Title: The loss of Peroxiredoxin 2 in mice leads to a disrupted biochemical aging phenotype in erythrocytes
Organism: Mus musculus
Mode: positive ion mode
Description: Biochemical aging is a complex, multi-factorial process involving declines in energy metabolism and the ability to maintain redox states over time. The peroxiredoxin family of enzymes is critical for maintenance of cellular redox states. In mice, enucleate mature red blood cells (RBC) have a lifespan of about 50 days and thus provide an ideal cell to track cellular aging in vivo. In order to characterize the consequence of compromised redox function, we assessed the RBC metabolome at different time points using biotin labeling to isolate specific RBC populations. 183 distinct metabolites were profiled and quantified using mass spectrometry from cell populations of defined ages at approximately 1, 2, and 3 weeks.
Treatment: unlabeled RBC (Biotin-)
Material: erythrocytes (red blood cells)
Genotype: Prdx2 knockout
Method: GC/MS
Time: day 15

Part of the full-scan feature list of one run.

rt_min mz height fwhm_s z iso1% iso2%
3.03 221.1 9.5e7 1 1 22 10
3.03 205.1 7.5e6 1 1 22 22
3.03 219.8 4.8e6 1 - - -
3.03 191.2 4.6e6 1 - - -
3.03 95.1 1.8e6 1 - - -
3.03 218.8 1.4e6 1 - - -
3.03 76.0 1.3e6 1 - - -
3.03 145.1 7.9e5 1 - - -
3.03 225.1 5.3e5 1 - - -
3.03 203.7 4.1e5 1 - - -
3.06 71.9 4.7e6 2 - - -
3.08 186.7 4.6e5 2 - - -
3.09 130.1 5.0e6 1 - - -
3.09 144.2 1.3e6 2 - - -
3.09 129.4 7.7e5 2 - - -
3.12 151.1 7.5e5 1 - - -
3.12 244.2 3.8e5 1 - - -
3.13 58.1 2.0e6 1 - - -
3.15 71.5 4.9e5 2 - - -
3.16 147.1 8.7e6 1 1 16 8
3.16 153.0 5.1e6 1 1 19 -
3.16 155.0 2.0e6 1 1 14 7
3.16 181.0 8.6e5 2 1 21 -
3.16 131.1 8.1e5 1 - - -
3.16 66.0 7.7e5 1 - - -
3.16 152.2 5.5e5 2 - - -
3.16 145.4 3.9e5 1 - - -
3.16 183.1 3.6e5 1 - - -
3.16 117.1 3.5e5 1 - - -
3.18 116.1 5.4e5 2 - - -
3.27 56.1 1.2e6 1 - - -
3.27 69.1 6.4e5 1 - - -
3.27 144.1 6.1e5 1 1 16 -
3.29 89.1 3.7e5 2 1 13 12
3.33 143.1 4.8e5 1 - - -
3.35 145.2 4.1e5 1 - - -
3.35 147.1 1.1e7 1 1 16 8
3.35 188.1 1.2e6 1 - - -
3.35 203.2 1.0e6 1 - - -
3.35 145.9 9.7e5 1 - - -
